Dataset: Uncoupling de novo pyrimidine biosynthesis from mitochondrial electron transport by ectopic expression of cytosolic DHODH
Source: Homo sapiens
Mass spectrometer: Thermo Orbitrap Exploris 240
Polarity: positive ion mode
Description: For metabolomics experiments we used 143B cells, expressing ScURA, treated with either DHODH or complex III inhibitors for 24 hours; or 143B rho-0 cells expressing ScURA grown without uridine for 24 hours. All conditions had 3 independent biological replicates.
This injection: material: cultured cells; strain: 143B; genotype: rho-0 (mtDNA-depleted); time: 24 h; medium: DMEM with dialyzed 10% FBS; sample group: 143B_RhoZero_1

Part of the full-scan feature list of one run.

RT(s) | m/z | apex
80 | 430.203 | 1.2e6
80 | 311.185 | 1.1e6
81 | 790.380 | 8.7e6
82 | 404.207 | 4.4e8
82 | 387.180 | 4.0e8
82 | 267.123 | 2.0e7
82 | 105.070 | 8.7e6
82 | 369.170 | 6.5e6
82 | 432.238 | 5.8e6
82 | 296.258 | 3.2e6
82 | 294.206 | 2.7e6
82 | 490.244 | 2.5e6
82 | 121.065 | 2.4e6
82 | 280.263 | 1.8e6
82 | 298.274 | 1.6e6
82 | 101.052 | 1.5e6
82 | 96.795 | 1.4e6
82 | 524.372 | 1.4e6
82 | 341.196 | 1.2e6
82 | 105.071 | 1.1e6
83 | 228.196 | 1.7e6
84 | 335.106 | 5.7e6
85 | 496.340 | 5.1e6
85 | 207.159 | 2.1e6
85 | 160.043 | 2.0e6
85 | 388.177 | 1.3e6
86 | 226.180 | 8.4e6
86 | 158.154 | 1.7e6
87 | 244.191 | 7.6e6
88 | 192.138 | 3.3e6
89 | 497.343 | 1.7e6
89 | 404.221 | 1.7e6
89 | 482.360 | 1.5e6
90 | 230.175 | 2.1e6
91 | 212.164 | 3.5e6
91 | 230.248 | 2.2e6
91 | 182.154 | 3.5e6
91 | 300.202 | 1.5e6
91 | 300.290 | 1.3e6
91 | 165.112 | 1.2e6
92 | 239.149 | 4.4e6
92 | 198.149 | 2.7e6
92 | 216.159 | 1.2e6
92 | 256.175 | 1.2e6
93 | 285.133 | 5.6e6
93 | 195.123 | 5.2e6
93 | 239.139 | 4.6e6
93 | 165.076 | 3.8e6
93 | 190.107 | 3.6e6
93 | 170.118 | 2.5e6
93 | 445.233 | 2.0e6
93 | 302.160 | 1.4e6
93 | 184.133 | 1.3e6
93 | 229.155 | 1.2e6
93 | 188.128 | 1.2e6
94 | 171.113 | 5.0e6
94 | 307.115 | 3.9e6
94 | 388.196 | 1.4e6
94 | 369.352 | 1.1e6
95 | 114.091 | 7.0e6
95 | 151.096 | 1.2e6
97 | 220.118 | 1.8e7
97 | 114.091 | 1.7e7
97 | 190.107 | 4.3e6
98 | 212.095 | 1.8e7
98 | 104.071 | 5.6e6
98 | 194.085 | 3.5e6
99 | 305.124 | 1.3e6
100 | 221.121 | 2.0e6
100 | 242.100 | 1.2e6
100 | 115.095 | 1.2e6
103 | 114.091 | 1.9e7
105 | 104.071 | 5.1e6
105 | 171.113 | 4.1e6
105 | 234.077 | 2.4e6
108 | 104.071 | 4.8e6
109 | 326.378 | 1.2e6
116 | 114.091 | 5.8e6
119 | 220.118 | 3.4e6
150 | 100.076 | 3.7e6
150 | 212.095 | 2.8e6
151 | 326.378 | 1.2e7
151 | 285.133 | 3.6e6
151 | 165.076 | 2.7e6
151 | 360.363 | 1.8e6
151 | 302.160 | 1.1e6
152 | 332.331 | 1.4e7
152 | 298.097 | 1.3e7
152 | 239.139 | 7.8e6
152 | 123.055 | 7.5e6
152 | 206.139 | 3.1e6
152 | 229.155 | 2.9e6
152 | 188.128 | 2.4e6
152 | 306.181 | 2.4e6
152 | 226.180 | 2.1e6
152 | 219.134 | 2.1e6
152 | 354.145 | 2.1e6
152 | 215.139 | 1.9e6
152 | 355.064 | 1.6e6
152 | 189.123 | 1.5e6
152 | 204.123 | 1.3e6
152 | 233.150 | 1.1e6
152 | 203.139 | 1.1e6
153 | 118.086 | 5.8e6
153 | 69.045 | 5.8e6
153 | 139.050 | 4.3e6
153 | 168.065 | 2.0e6
153 | 140.082 | 1.6e6
154 | 104.071 | 2.5e6
155 | 212.095 | 5.8e6
155 | 171.113 | 1.4e6
155 | 234.077 | 1.3e6
158 | 234.077 | 1.4e6
159 | 100.076 | 2.9e6
160 | 242.100 | 2.8e6
161 | 104.071 | 2.6e6
163 | 304.300 | 1.7e7
163 | 242.100 | 6.4e6
163 | 171.113 | 1.6e6
163 | 232.154 | 1.3e6
167 | 305.303 | 3.9e6
168 | 220.118 | 7.9e7
168 | 242.100 | 1.0e7
168 | 202.107 | 1.7e6
168 | 461.211 | 1.2e6
171 | 100.076 | 3.0e6
174 | 305.124 | 7.8e6
181 | 171.113 | 1.5e6
185 | 104.071 | 2.4e6
187 | 212.095 | 5.8e6
187 | 100.076 | 3.0e6
187 | 234.077 | 1.6e6
190 | 171.113 | 1.5e6
194 | 100.076 | 2.6e6
196 | 234.077 | 1.6e6
197 | 100.076 | 3.0e6
199 | 212.095 | 6.1e6
199 | 171.113 | 1.5e6
203 | 100.076 | 2.8e6
205 | 166.086 | 1.5e7
205 | 120.081 | 2.2e6
208 | 171.113 | 1.7e6
210 | 234.077 | 2.7e6
211 | 100.076 | 3.0e6
211 | 194.085 | 2.0e6
213 | 166.086 | 6.9e7
213 | 212.095 | 1.1e7
213 | 171.113 | 1.8e6
214 | 120.081 | 1.0e7
215 | 104.071 | 2.6e6
217 | 120.081 | 9.2e6
221 | 100.076 | 3.1e6
225 | 132.102 | 3.4e6
228 | 194.085 | 1.1e6
231 | 132.102 | 6.8e6
233 | 171.113 | 1.6e6
234 | 104.071 | 3.1e6
234 | 86.096 | 1.8e6
234 | 88.076 | 1.3e6
239 | 241.079 | 3.8e6
239 | 130.050 | 1.6e6
241 | 86.096 | 5.2e6
242 | 85.076 | 1.2e6
243 | 132.102 | 4.6e7
243 | 241.079 | 4.1e6
243 | 171.113 | 1.7e6
244 | 86.096 | 9.1e6
245 | 219.097 | 7.3e6
249 | 132.102 | 5.4e7
250 | 86.096 | 9.6e6
251 | 86.096 | 9.8e6
251 | 100.076 | 3.0e6
252 | 104.071 | 2.5e6
252 | 194.085 | 2.0e6
253 | 162.076 | 2.2e6
256 | 86.096 | 6.4e6
263 | 104.071 | 2.7e6
263 | 209.092 | 1.2e6
269 | 132.102 | 5.0e7
269 | 86.096 | 9.7e6
270 | 171.113 | 1.9e6
271 | 86.096 | 1.1e7
271 | 132.104 | 1.1e6
273 | 132.102 | 5.1e7
277 | 194.085 | 1.9e6
281 | 132.102 | 2.7e7
281 | 234.077 | 2.3e6
281 | 171.113 | 1.9e6
287 | 104.071 | 2.8e6
288 | 150.058 | 1.9e7
288 | 133.032 | 1.9e6
291 | 132.102 | 6.0e6
292 | 133.032 | 1.8e6
293 | 171.113 | 1.8e6
297 | 100.076 | 2.9e6
300 | 104.071 | 3.5e6
302 | 171.113 | 1.9e6
303 | 205.097 | 1.1e7
303 | 188.070 | 1.0e7
303 | 190.107 | 1.1e6
305 | 171.113 | 1.9e6
306 | 205.097 | 1.2e7
306 | 132.102 | 2.9e6
306 | 188.071 | 1.1e7
306 | 104.071 | 3.7e6
315 | 104.071 | 3.6e6
315 | 171.113 | 1.8e6
318 | 118.086 | 1.8e6
320 | 104.071 | 3.4e6
320 | 100.076 | 2.7e6
321 | 126.136 | 1.7e6
322 | 118.086 | 4.6e6
323 | 118.086 | 7.8e6
323 | 100.076 | 2.5e6
326 | 72.081 | 3.3e6
326 | 234.077 | 2.3e6
326 | 171.113 | 2.2e6
327 | 126.136 | 6.2e6
327 | 104.071 | 3.4e6
329 | 72.081 | 7.0e6
329 | 80.131 | 2.8e6
331 | 118.086 | 3.5e7
331 | 126.136 | 2.0e7
332 | 104.071 | 3.6e6
332 | 100.076 | 2.7e6
333 | 80.131 | 5.8e6
334 | 171.113 | 2.3e6
335 | 118.086 | 4.4e7
335 | 72.081 | 1.1e7
335 | 119.090 | 2.5e6
336 | 126.136 | 3.3e7
336 | 80.131 | 7.5e6
337 | 118.086 | 4.0e7
337 | 126.136 | 3.8e7
337 | 100.076 | 2.7e6
337 | 194.085 | 2.7e6
337 | 171.113 | 2.4e6
338 | 80.131 | 8.3e6
338 | 116.071 | 5.9e6
339 | 104.071 | 3.9e6
339 | 190.107 | 1.2e6
340 | 80.131 | 7.3e6
342 | 80.131 | 6.1e6
342 | 127.140 | 1.8e6
342 | 70.065 | 1.2e6
345 | 117.074 | 2.8e6
346 | 70.065 | 3.9e6
348 | 116.071 | 8.9e7
348 | 100.076 | 2.9e6
350 | 116.070 | 1.5e8
350 | 70.065 | 1.1e7
352 | 70.065 | 9.6e6
352 | 100.076 | 2.8e6
353 | 171.113 | 2.1e6
353 | 116.074 | 1.5e6
355 | 116.071 | 1.9e8
356 | 70.065 | 1.1e7
357 | 116.073 | 1.3e6
359 | 116.071 | 1.7e8
359 | 70.065 | 7.2e6
360 | 117.074 | 7.6e6
360 | 327.159 | 3.2e6
360 | 90.091 | 2.3e6
364 | 116.071 | 8.0e7
365 | 118.086 | 1.4e6
365 | 126.136 | 1.4e6
365 | 190.107 | 1.2e6
366 | 104.071 | 2.8e6
366 | 165.055 | 2.5e6
367 | 171.113 | 2.1e6
368 | 183.084 | 2.3e6
372 | 171.113 | 2.1e6
373 | 100.076 | 2.8e6
373 | 136.076 | 2.1e6
374 | 182.081 | 4.4e7
374 | 116.071 | 1.1e7
376 | 165.055 | 8.3e6
376 | 122.081 | 2.0e6
376 | 212.095 | 3.0e7
377 | 183.084 | 4.7e6
377 | 136.076 | 2.1e6
377 | 179.040 | 1.4e6
379 | 171.113 | 1.9e6
381 | 183.085 | 3.3e6
381 | 194.085 | 1.4e6
386 | 100.076 | 2.7e6
388 | 166.053 | 1.7e6
391 | 179.040 | 2.8e6
391 | 283.050 | 1.3e6
392 | 713.067 | 8.9e6
392 | 711.070 | 7.5e6
392 | 717.061 | 4.1e6
392 | 709.073 | 3.9e6
392 | 338.050 | 3.6e6
392 | 340.047 | 3.0e6
392 | 177.043 | 2.8e6
392 | 285.047 | 2.1e6
392 | 336.053 | 1.7e6
392 | 287.044 | 1.4e6
392 | 342.044 | 1.3e6
395 | 171.113 | 1.6e6
396 | 247.058 | 5.0e6
397 | 100.076 | 2.5e6
398 | 104.071 | 3.4e6
398 | 205.068 | 2.4e6
398 | 234.077 | 1.3e6
399 | 116.071 | 1.3e6
403 | 205.068 | 2.9e6
403 | 234.077 | 1.7e6
403 | 171.113 | 2.2e6
403 | 194.085 | 1.4e6
403 | 102.128 | 1.2e6
411 | 349.118 | 2.1e6
411 | 194.085 | 1.5e6
412 | 190.107 | 1.1e6
413 | 332.095 | 4.9e6
413 | 274.092 | 2.8e6
414 | 310.113 | 7.4e6
414 | 120.066 | 4.1e6
414 | 292.103 | 2.2e6
414 | 203.139 | 2.0e6
418 | 102.055 | 3.9e6
418 | 74.060 | 3.5e6
418 | 100.076 | 2.8e6
422 | 102.055 | 7.6e6
422 | 74.060 | 6.3e6
424 | 120.065 | 5.7e7
424 | 234.077 | 2.9e6
425 | 116.071 | 5.9e6
425 | 104.071 | 5.5e6
425 | 194.085 | 4.0e6
425 | 171.113 | 3.2e6
425 | 190.107 | 1.5e6
428 | 296.066 | 2.2e6
428 | 491.180 | 1.9e6
429 | 281.095 | 1.8e6
430 | 171.113 | 1.9e6
430 | 104.107 | 1.5e6
431 | 64.528 | 1.8e6
433 | 258.101 | 4.9e6
433 | 104.107 | 2.2e6
434 | 665.746 | 2.3e6
434 | 526.198 | 1.4e6
435 | 258.110 | 6.4e8
435 | 515.213 | 4.0e7
435 | 90.055 | 4.2e6
435 | 794.298 | 2.9e6
435 | 64.528 | 2.2e6
435 | 336.087 | 1.9e6
435 | 184.073 | 1.3e6
436 | 537.195 | 1.7e7
436 | 469.198 | 2.0e6
438 | 132.077 | 9.6e6
439 | 90.055 | 2.1e7
439 | 100.076 | 2.7e6
440 | 194.085 | 2.1e6
441 | 280.092 | 2.2e7
442 | 90.055 | 2.4e7
442 | 132.077 | 2.3e7
443 | 129.066 | 1.8e7
443 | 104.071 | 2.9e6
443 | 234.077 | 2.0e6
444 | 132.077 | 1.7e7
444 | 147.076 | 1.4e7
445 | 130.050 | 6.6e6
446 | 100.076 | 2.6e6
446 | 340.154 | 1.6e6
447 | 129.066 | 3.9e7
447 | 130.050 | 2.6e7
447 | 148.080 | 5.4e6
447 | 666.133 | 1.1e6
449 | 129.066 | 3.9e7
449 | 171.113 | 1.9e6
450 | 169.058 | 4.8e6
451 | 169.058 | 4.7e6
451 | 147.072 | 1.5e6
453 | 84.044 | 1.0e7
453 | 194.085 | 1.8e6
453 | 358.164 | 1.5e6
453 | 293.146 | 1.1e6
454 | 132.102 | 1.9e7
454 | 147.072 | 2.7e6
454 | 130.051 | 2.1e6
454 | 147.081 | 1.1e6
455 | 348.070 | 4.3e6
455 | 148.073 | 2.9e6
456 | 147.076 | 4.1e8
456 | 130.050 | 1.0e8
456 | 101.071 | 4.3e6
456 | 194.085 | 2.0e6
457 | 84.044 | 1.1e7
457 | 100.076 | 2.6e6
457 | 664.117 | 1.3e7
458 | 132.102 | 3.7e7
458 | 114.091 | 2.4e6
458 | 147.073 | 1.7e6
458 | 130.052 | 1.4e6
459 | 148.073 | 2.3e6
459 | 332.562 | 2.0e6
459 | 123.055 | 1.2e6
